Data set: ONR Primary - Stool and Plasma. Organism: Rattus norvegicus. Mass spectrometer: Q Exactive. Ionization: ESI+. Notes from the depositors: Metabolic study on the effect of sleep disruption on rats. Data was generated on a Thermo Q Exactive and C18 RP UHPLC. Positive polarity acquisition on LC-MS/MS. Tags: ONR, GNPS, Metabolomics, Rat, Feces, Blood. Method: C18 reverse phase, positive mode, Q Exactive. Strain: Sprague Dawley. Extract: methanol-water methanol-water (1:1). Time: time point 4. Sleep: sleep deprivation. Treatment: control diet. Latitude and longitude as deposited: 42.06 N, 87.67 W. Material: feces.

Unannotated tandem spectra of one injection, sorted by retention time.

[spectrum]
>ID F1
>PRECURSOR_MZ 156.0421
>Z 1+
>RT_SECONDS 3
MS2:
(72.9379 31%) (73.9381 2%) (74.0973 19%) (74.9383 3%) (90.9482 9%)
(108.9584 4%) (113.9640 43%) (114.9670 3%) (115.9645 5%) (123.8346 2%)
(126.9553 3%) (130.0635 13%) (131.9746 28%) (132.9585 3%) (132.9769 4%)
(133.9749 3%) (141.9595 3%) (156.0423 100%)

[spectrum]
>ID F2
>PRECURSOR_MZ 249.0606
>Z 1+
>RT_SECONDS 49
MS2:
(72.0816 10%) (84.0815 5%) (90.9238 5%) (98.8851 5%) (135.1360 5%)
(160.0507 13%) (226.9523 5%) (249.0610 100%)

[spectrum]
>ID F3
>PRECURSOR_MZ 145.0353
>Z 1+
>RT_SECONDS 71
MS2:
(72.0814 7%) (84.9602 10%) (97.0082 8%) (118.0652 4%) (122.0195 100%)
(145.0352 4%)

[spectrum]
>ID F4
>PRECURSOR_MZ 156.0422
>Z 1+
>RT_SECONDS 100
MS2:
(56.9656 4%) (65.9703 5%) (67.9360 5%) (69.0706 5%) (71.0585 4%)
(72.9379 40%) (74.0971 16%) (90.9483 17%) (113.9641 60%) (114.9655 6%)
(130.0630 15%) (131.9743 29%) (132.9761 5%) (156.0422 100%)

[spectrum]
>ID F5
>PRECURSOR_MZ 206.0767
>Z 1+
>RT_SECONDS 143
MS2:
(57.0707 10%) (61.9984 4%) (85.0655 14%) (91.9028 5%) (93.9583 5%)
(116.9350 4%) (116.9675 4%) (120.0811 7%) (128.0159 4%) (175.0868 9%)
(183.0609 13%) (188.0665 14%) (206.0768 100%)

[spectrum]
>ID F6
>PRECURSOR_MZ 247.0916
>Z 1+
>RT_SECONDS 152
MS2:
(54.9568 5%) (70.0658 18%) (70.0697 5%) (72.0815 7%) (91.9043 7%)
(120.0813 8%) (122.0964 7%) (124.0873 11%) (147.0919 7%) (159.0393 8%)
(205.0457 6%) (212.8315 6%) (229.0816 8%) (247.0914 100%)

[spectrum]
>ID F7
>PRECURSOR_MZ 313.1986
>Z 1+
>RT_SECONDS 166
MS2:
(70.0659 15%) (72.0816 6%) (73.0065 4%) (81.0705 6%) (86.0972 15%)
(105.0707 6%) (110.0711 6%) (120.0812 7%) (129.1023 5%) (295.2063 7%)
(313.1956 100%)

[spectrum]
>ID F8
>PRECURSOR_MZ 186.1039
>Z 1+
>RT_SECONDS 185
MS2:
(56.9657 7%) (70.0659 8%) (72.0816 6%) (72.9663 5%) (84.9601 6%)
(86.0970 15%) (131.0859 6%) (143.0854 8%) (145.1040 6%) (163.1146 9%)
(170.0324 5%) (186.1040 100%)

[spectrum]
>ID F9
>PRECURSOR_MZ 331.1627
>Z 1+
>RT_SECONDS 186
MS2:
(67.0546 3%) (70.0657 3%) (72.0812 3%) (81.0703 4%) (84.0809 3%)
(86.0969 5%) (93.0703 3%) (107.0858 6%) (110.9685 3%) (119.0863 4%)
(121.1009 3%) (133.1011 3%) (145.1014 4%) (147.1172 5%) (149.0959 3%)
(161.0104 3%) (163.1109 3%) (169.1018 4%) (175.1110 5%) (189.1278 4%)
(206.0800 4%) (240.0466 3%) (243.7981 3%) (253.1949 3%) (285.1859 3%)
(295.2050 8%) (313.2158 10%) (331.1623 100%)

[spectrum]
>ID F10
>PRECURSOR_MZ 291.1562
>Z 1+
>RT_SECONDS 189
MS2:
(83.0862 18%) (91.0542 4%) (126.0913 24%) (166.0870 26%) (291.1560 100%)

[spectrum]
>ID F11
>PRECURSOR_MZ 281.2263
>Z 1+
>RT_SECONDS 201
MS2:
(51.8997 4%) (70.0657 4%) (81.0706 6%) (88.9774 5%) (95.0861 7%)
(131.0861 7%) (133.0650 6%) (133.1019 5%) (143.0851 6%) (145.1008 7%)
(157.1019 13%) (159.1176 6%) (171.1174 9%) (173.1329 6%) (177.0881 5%)
(199.1476 15%) (211.1480 9%) (225.1637 6%) (263.1643 8%) (281.2261 100%)

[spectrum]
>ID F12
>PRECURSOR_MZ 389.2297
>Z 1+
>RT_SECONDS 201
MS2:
(84.0817 3%) (86.0971 5%) (100.8812 3%) (134.0969 4%) (139.8653 3%)
(196.7664 3%) (353.2470 10%) (371.2203 9%) (371.2620 4%) (389.2303 100%)

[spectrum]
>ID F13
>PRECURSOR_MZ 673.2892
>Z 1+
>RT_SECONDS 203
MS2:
(57.0742 3%) (91.9061 5%) (180.1018 5%) (286.3227 5%) (343.1649 34%)
(344.1730 100%) (345.1759 8%) (435.4211 4%) (469.2602 6%) (549.2112 5%)
(590.0305 5%) (673.2935 11%)

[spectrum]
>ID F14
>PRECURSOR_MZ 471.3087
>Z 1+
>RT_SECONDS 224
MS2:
(83.0861 3%) (86.0971 10%) (124.0756 5%) (159.1178 3%) (166.0865 5%)
(168.0650 4%) (180.1019 100%) (227.1750 4%) (303.1712 23%) (345.1803 3%)
(347.1604 28%) (425.0766 3%)

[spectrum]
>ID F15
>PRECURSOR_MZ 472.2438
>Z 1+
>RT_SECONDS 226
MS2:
(124.0757 6%) (168.0659 5%) (180.1020 100%) (181.1051 6%) (303.1704 30%)
(304.1747 3%) (347.1604 28%)

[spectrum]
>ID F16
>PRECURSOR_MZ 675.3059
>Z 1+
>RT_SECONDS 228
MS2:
(70.0661 7%) (76.0105 8%) (87.9486 7%) (91.9040 8%) (100.1031 6%)
(117.8553 7%) (140.0681 11%) (343.1658 100%) (344.1723 20%) (359.1576 17%)
(468.2481 17%) (484.2417 10%) (550.2263 11%)

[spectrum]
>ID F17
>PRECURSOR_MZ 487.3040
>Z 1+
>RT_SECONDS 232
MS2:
(86.0973 5%) (101.9904 6%) (168.9069 6%) (276.2630 6%) (301.7657 6%)
(359.1790 6%) (447.2714 25%) (487.3050 100%)

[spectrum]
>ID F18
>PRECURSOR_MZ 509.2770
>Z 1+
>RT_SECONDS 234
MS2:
(70.0657 3%) (83.0862 3%) (144.0807 27%) (168.1017 14%) (180.1020 100%)
(181.1055 5%) (217.0978 13%) (293.1875 7%) (305.1850 6%) (481.2484 4%)

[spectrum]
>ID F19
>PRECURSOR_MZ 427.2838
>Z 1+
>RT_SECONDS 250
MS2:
(75.0270 52%) (81.0705 79%) (95.0860 47%) (105.0704 33%) (107.0862 28%)
(109.1018 31%) (113.0965 43%) (121.1016 37%) (133.1013 35%) (135.1172 23%)
(145.1011 32%) (147.1169 27%) (155.0860 27%) (157.1014 83%) (159.1169 33%)
(171.1171 25%) (183.1172 47%) (185.1326 100%) (195.1168 26%) (197.1329 35%)
(199.1483 26%) (209.1325 39%) (213.1646 36%) (223.1474 25%) (251.1786 29%)
(363.2672 31%) (381.2804 35%) (409.2740 69%)

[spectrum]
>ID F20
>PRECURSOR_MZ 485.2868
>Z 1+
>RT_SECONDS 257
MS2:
(77.0947 7%) (95.0860 12%) (121.1017 6%) (139.0665 8%) (148.1260 7%)
(230.9151 7%) (331.2593 10%) (467.2784 23%) (485.2833 100%)

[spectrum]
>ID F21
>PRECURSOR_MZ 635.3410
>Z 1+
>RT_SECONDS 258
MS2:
(140.0683 13%) (148.0730 18%) (202.0837 43%) (204.0635 16%) (206.0785 15%)
(327.1688 19%) (331.1627 100%) (332.1654 10%)

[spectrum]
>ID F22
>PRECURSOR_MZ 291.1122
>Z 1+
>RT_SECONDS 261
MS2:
(289.0970 100%) (291.1127 72%)

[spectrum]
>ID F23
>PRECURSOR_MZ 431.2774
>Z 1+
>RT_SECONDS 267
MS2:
(69.0707 11%) (81.0706 19%) (93.0703 9%) (95.0861 21%) (105.0700 10%)
(107.0859 17%) (109.1016 15%) (113.0963 11%) (119.0857 14%) (121.1014 16%)
(123.1160 8%) (131.0858 8%) (133.1013 17%) (145.1010 18%) (147.1170 19%)
(149.0968 10%) (149.1321 10%) (157.1007 8%) (159.1167 13%) (161.1332 12%)
(163.1120 11%) (173.1328 10%) (199.1479 12%) (211.1481 8%) (395.2563 14%)
(413.2652 18%) (413.3060 20%) (431.2720 100%)

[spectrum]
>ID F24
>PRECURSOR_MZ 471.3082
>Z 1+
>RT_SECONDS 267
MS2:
(57.0743 4%) (81.0705 5%) (91.9028 5%) (95.0861 9%) (107.0857 6%)
(109.1017 9%) (121.1012 8%) (133.1019 10%) (163.1113 5%) (173.1326 6%)
(249.2275 5%) (267.8458 5%) (358.9139 7%) (429.2620 6%) (471.3138 100%)

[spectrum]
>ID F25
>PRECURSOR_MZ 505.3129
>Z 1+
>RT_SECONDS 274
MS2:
(118.9910 3%) (121.1143 4%) (127.1113 3%) (147.1160 4%) (167.0415 4%)
(487.3041 9%) (505.3110 100%)

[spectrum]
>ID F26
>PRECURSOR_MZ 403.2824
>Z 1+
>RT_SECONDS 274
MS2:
(81.0705 18%) (93.0705 15%) (95.0862 27%) (99.0444 12%) (107.0857 26%)
(109.1016 26%) (111.0809 11%) (119.0858 22%) (121.1014 15%) (123.0806 11%)
(131.0854 13%) (133.1015 14%) (135.1163 14%) (137.0964 18%) (143.0858 11%)
(145.1011 23%) (147.1169 17%) (157.1012 11%) (159.1167 25%) (173.1323 21%)
(199.1484 13%) (235.1700 12%) (261.1834 13%) (349.2530 27%) (367.2638 91%)
(368.2686 11%) (385.2748 100%) (386.2773 20%)

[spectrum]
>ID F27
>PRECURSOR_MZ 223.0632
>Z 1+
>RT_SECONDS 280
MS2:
(56.9656 12%) (58.0659 6%) (81.0704 8%) (91.0582 10%) (95.0861 9%)
(107.0862 9%) (107.8814 4%) (109.1015 8%) (119.0496 9%) (121.1012 5%)
(145.1024 4%) (181.1011 14%) (195.1168 6%) (207.0318 8%) (208.1248 11%)
(209.0110 7%) (215.1198 11%) (223.0638 100%)

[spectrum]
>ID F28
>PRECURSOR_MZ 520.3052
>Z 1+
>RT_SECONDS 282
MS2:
(140.0682 16%) (159.1174 5%) (185.7951 5%) (320.8977 5%) (331.1040 4%)
(520.3058 100%)

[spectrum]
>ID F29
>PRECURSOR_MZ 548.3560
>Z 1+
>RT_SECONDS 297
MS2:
(74.0970 7%) (140.0683 100%) (141.0723 4%) (216.8746 4%) (548.3602 14%)

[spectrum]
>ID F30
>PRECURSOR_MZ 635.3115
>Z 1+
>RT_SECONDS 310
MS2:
(140.0684 4%) (180.1019 9%) (224.0592 22%) (242.0707 9%) (254.0701 5%)
(331.1318 13%) (343.1381 4%) (349.1436 100%) (350.1464 9%) (361.1441 5%)
(367.1542 43%) (368.1565 5%) (372.1581 4%) (385.1436 7%) (456.2159 11%)
(510.2271 15%)

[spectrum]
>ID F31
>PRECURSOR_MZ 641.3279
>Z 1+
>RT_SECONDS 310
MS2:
(212.0659 34%) (224.0659 100%) (225.0698 5%) (315.1678 17%) (337.1497 65%)
(338.1522 4%) (349.1495 12%) (641.3265 4%)

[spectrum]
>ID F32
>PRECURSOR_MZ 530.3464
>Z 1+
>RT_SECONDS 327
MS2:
(52.0739 5%) (74.0969 7%) (80.9484 5%) (140.0683 100%) (231.1749 6%)
(246.8713 5%) (391.1431 6%) (431.2342 6%) (465.2295 5%) (530.3502 9%)

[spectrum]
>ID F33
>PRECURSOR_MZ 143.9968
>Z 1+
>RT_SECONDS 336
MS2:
(56.9656 14%) (70.0133 8%) (79.0184 49%) (84.9603 100%) (88.0237 43%)
(97.0080 6%) (102.9707 24%) (116.0021 3%) (120.0237 3%) (120.9809 15%)
(121.9664 24%) (122.0195 86%) (134.0128 6%) (140.0293 4%)

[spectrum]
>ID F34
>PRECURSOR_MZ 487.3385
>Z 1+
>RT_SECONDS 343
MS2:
(198.7851 100%) (305.7543 97%) (354.7451 95%) (358.0514 100%)

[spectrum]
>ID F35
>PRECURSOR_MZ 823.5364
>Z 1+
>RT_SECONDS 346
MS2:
(95.0856 3%) (395.2260 5%) (413.2365 37%) (414.2409 4%) (431.2474 56%)
(432.2510 8%) (447.2428 9%) (448.2464 7%) (449.2574 100%) (450.2610 11%)
(467.2680 14%) (472.2715 4%) (601.3364 3%)

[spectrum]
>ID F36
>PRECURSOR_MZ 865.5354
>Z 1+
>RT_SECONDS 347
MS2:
(80.9485 100%) (82.9455 5%) (437.2642 17%) (473.2412 35%) (473.3229 5%)
(474.2444 5%)

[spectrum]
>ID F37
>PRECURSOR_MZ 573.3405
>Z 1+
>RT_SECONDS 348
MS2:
(146.0578 21%) (148.0733 21%) (168.8707 3%) (184.0733 3%) (202.0839 100%)
(203.0872 5%) (281.1625 5%) (315.1675 71%) (315.2017 5%) (316.1709 5%)
(327.1682 36%) (529.3209 3%) (573.3399 6%)

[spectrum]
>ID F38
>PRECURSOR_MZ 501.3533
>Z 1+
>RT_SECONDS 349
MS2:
(107.9673 31%) (139.8820 8%) (344.1650 7%) (349.7180 7%) (501.3580 100%)

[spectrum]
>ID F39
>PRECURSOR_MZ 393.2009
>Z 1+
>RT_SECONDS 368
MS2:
(59.0830 4%) (129.0488 5%) (224.7663 6%) (229.1174 60%) (287.0548 6%)
(393.2016 100%)

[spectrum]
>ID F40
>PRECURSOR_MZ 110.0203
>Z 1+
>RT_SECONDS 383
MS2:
(67.0551 8%) (68.9434 3%) (72.9379 4%) (77.9994 4%) (81.0706 3%)
(87.0046 100%) (88.0048 7%) (90.9482 3%) (96.0098 16%) (97.0100 8%)

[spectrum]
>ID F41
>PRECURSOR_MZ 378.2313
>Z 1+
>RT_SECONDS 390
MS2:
(84.9043 6%) (184.2032 7%) (186.8809 8%) (206.9285 7%) (237.1980 9%)
(319.1950 26%) (337.2047 100%) (338.2102 13%) (355.2151 87%)

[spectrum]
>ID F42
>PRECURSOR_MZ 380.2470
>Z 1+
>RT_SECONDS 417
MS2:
(80.9486 8%) (91.8614 6%) (183.2155 6%) (278.0189 7%) (318.9763 8%)
(321.2101 29%) (338.2575 7%) (339.2203 100%) (340.2217 13%) (357.2306 50%)
(358.2369 8%) (375.2438 11%)

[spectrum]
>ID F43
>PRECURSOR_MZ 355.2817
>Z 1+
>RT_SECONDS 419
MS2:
(60.8900 6%) (79.0217 8%) (93.0371 11%) (95.0165 10%) (117.0737 8%)
(139.8232 6%) (158.1836 6%) (161.9965 7%) (355.2835 100%)

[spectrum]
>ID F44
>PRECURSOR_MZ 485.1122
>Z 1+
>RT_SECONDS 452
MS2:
(257.3086 2%) (408.0797 2%) (485.1127 100%)

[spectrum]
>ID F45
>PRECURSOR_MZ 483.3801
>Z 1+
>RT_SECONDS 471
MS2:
(88.1000 3%) (88.9064 3%) (106.9639 3%) (129.0649 3%) (319.2814 3%)
(331.2615 19%) (421.0976 4%) (483.3871 100%)

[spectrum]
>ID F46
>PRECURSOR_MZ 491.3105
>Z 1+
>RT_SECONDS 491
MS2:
(81.0202 4%) (99.0454 5%) (141.0735 8%) (341.2434 33%) (491.3112 100%)

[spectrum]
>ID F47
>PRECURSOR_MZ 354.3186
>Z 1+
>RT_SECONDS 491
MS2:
(57.0708 9%) (58.0148 5%) (61.0113 20%) (62.9904 6%) (71.0863 30%)
(75.0268 13%) (77.0061 19%) (79.0217 46%) (85.1015 8%) (91.0580 24%)
(93.0372 69%) (95.0164 100%) (96.9954 12%) (107.0526 8%) (117.0735 48%)
(131.0888 49%) (132.9868 7%) (135.0845 10%) (204.0197 8%) (285.0094 9%)
(294.7812 7%) (313.2926 26%) (331.3017 42%) (340.1955 6%)

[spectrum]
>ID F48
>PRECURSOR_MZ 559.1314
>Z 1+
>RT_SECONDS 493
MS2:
(206.8375 7%) (297.9308 7%) (370.6789 8%) (383.6722 8%) (425.7595 8%)
(451.9769 7%) (452.8423 7%) (491.3108 7%) (559.1321 100%)

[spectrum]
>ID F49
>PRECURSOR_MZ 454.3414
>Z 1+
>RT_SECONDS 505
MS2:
(51.9164 5%) (172.0495 16%) (305.2820 11%) (419.1638 8%) (454.3421 100%)

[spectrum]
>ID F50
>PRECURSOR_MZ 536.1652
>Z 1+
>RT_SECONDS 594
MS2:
(73.0477 8%) (91.0581 30%) (149.0452 14%) (154.8673 7%) (167.0551 42%)
(179.9684 6%) (223.0636 6%) (239.0943 7%) (249.1783 6%) (281.0525 11%)
(283.0324 6%) (299.0612 100%) (300.0617 13%) (344.9773 9%) (349.0092 6%)
(375.0660 7%) (403.4157 6%) (415.0377 12%) (415.4283 6%)

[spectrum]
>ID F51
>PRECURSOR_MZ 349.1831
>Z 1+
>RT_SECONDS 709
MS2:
(63.9164 5%) (173.8654 6%) (227.0369 6%) (229.0145 8%) (268.0618 100%)
(309.0890 35%) (349.1836 88%)

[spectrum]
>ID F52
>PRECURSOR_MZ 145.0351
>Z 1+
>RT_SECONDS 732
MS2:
(84.9603 12%) (97.0080 8%) (102.9707 4%) (121.9664 14%) (122.0195 100%)
(145.0354 4%)

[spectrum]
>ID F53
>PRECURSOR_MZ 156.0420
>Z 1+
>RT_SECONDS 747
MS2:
(72.9378 66%) (73.9383 4%) (74.0970 11%) (74.9381 4%) (90.9482 31%)
(108.9584 9%) (113.9640 100%) (114.9653 10%) (115.9643 12%) (130.0629 8%)
(131.9743 66%) (132.9591 4%) (132.9763 7%) (133.9747 7%) (156.0421 70%)
